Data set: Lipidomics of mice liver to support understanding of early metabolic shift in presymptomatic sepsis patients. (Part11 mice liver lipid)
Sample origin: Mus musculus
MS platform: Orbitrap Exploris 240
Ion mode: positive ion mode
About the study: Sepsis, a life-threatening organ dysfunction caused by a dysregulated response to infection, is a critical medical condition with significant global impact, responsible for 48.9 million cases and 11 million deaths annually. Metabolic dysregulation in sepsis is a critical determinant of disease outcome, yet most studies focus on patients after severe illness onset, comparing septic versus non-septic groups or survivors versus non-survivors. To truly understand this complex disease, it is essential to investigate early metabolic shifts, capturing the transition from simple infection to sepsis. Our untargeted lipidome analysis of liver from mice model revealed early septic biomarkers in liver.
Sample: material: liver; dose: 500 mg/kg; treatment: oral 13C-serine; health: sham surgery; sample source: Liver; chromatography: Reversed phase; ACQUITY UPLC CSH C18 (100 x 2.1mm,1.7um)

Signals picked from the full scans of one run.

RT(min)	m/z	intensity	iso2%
16.17	245.100	2.1e5	-
16.18	300.145	7.1e5	-
16.18	514.395	2.2e5	-
16.20	938.816	6.1e5	-
16.20	936.799	1.8e5	-
16.21	901.727	9.2e5	-
16.21	917.700	5.1e5	-
16.21	838.785	3.9e5	-
16.21	963.814	2.1e5	-
16.21	332.331	1.4e5	-
16.22	808.739	2.8e5	-
16.22	1016.863	2.5e5	-
16.22	787.678	2.1e5	-
16.22	910.785	1.8e5	-
16.22	672.410	1.6e5	-
16.22	729.662	1.5e5	-
16.22	304.896	1.4e5	-
16.22	424.897	1.4e5	-
16.22	865.805	1.4e5	-
16.23	974.817	1.3e6	-
16.23	979.773	5.5e5	30
16.23	1030.879	5.2e5	42
16.23	1002.847	2.6e5	-
16.23	742.674	1.5e5	-
16.23	869.148	1.5e5	-
16.24	1100.812	6.8e5	-
16.24	995.746	4.8e5	45
16.24	705.582	3.9e5	-
16.24	1100.312	2.7e5	-
16.25	839.709	2.6e5	-
16.25	937.287	1.6e5	-
16.26	860.770	1.3e6	26
16.26	865.726	6.5e5	25
16.26	881.699	3.9e5	31
16.26	918.839	2.0e5	-
16.26	855.684	1.5e5	-
16.29	891.741	9.2e5	24
16.29	1007.883	7.1e5	17
16.29	907.715	6.1e5	28
16.29	278.893	2.1e5	-
